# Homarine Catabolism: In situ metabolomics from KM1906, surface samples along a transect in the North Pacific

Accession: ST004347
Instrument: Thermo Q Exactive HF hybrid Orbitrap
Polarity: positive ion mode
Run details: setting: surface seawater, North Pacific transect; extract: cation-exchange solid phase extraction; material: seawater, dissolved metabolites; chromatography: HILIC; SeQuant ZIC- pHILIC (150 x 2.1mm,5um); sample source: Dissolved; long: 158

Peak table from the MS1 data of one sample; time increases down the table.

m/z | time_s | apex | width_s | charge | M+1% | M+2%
171.138 | 335 | 3.8e4 | 48 | - | - | -
517.106 | 335 | 3.5e4 | 30 | - | - | -
229.073 | 335 | 3.4e4 | 46 | - | - | -
131.043 | 336 | 9.5e4 | 15 | - | - | -
274.274 | 336 | 8.6e4 | 295 | - | - | -
203.045 | 336 | 6.8e4 | 48 | - | - | -
162.055 | 336 | 3.4e4 | 12 | - | - | -
493.328 | 336 | 3.1e4 | 8 | - | - | -
241.155 | 337 | 8.3e4 | 315 | - | - | -
312.041 | 337 | 6.5e4 | 15 | - | - | -
139.988 | 337 | 5.0e4 | 35 | - | - | -
228.233 | 337 | 3.9e4 | 28 | - | - | -
84.057 | 337 | 3.5e4 | 27 | - | - | -
123.538 | 337 | 2.4e4 | 7 | - | - | -
324.217 | 338 | 4.1e4 | 4 | - | - | -
164.136 | 338 | 3.0e4 | 11 | - | - | -
388.212 | 338 | 2.7e4 | 20 | - | - | -
77.039 | 338 | 2.0e4 | 10 | - | - | -
385.976 | 338 | 4.2e4 | 39 | - | - | -
79.042 | 338 | 2.8e4 | 13 | - | - | -
262.172 | 339 | 7.4e4 | 11 | - | - | -
148.994 | 339 | 6.9e4 | 47 | - | - | -
105.045 | 339 | 4.9e4 | 14 | - | - | -
200.134 | 339 | 4.7e4 | 27 | - | - | -
239.096 | 339 | 4.6e4 | 15 | - | - | -
96.077 | 339 | 4.4e4 | 34 | - | - | -
114.105 | 339 | 3.2e4 | 24 | - | - | -
420.332 | 340 | 5.0e4 | 26 | - | - | -
648.235 | 340 | 4.3e4 | 8 | - | - | -
228.196 | 341 | 8.9e4 | 51 | - | - | -
358.202 | 341 | 7.4e4 | 195 | - | - | -
93.045 | 341 | 5.0e4 | 19 | - | - | -
78.035 | 341 | 4.7e4 | 27 | - | - | -
404.033 | 341 | 4.1e4 | 17 | - | - | -
602.083 | 341 | 3.8e4 | 28 | - | - | -
392.288 | 341 | 3.6e4 | 28 | - | - | -
286.213 | 341 | 3.5e4 | 57 | - | - | -
360.181 | 341 | 3.4e4 | 15 | - | - | -
140.641 | 342 | 6.3e4 | 22 | - | - | -
141.509 | 342 | 6.2e4 | 13 | - | - | -
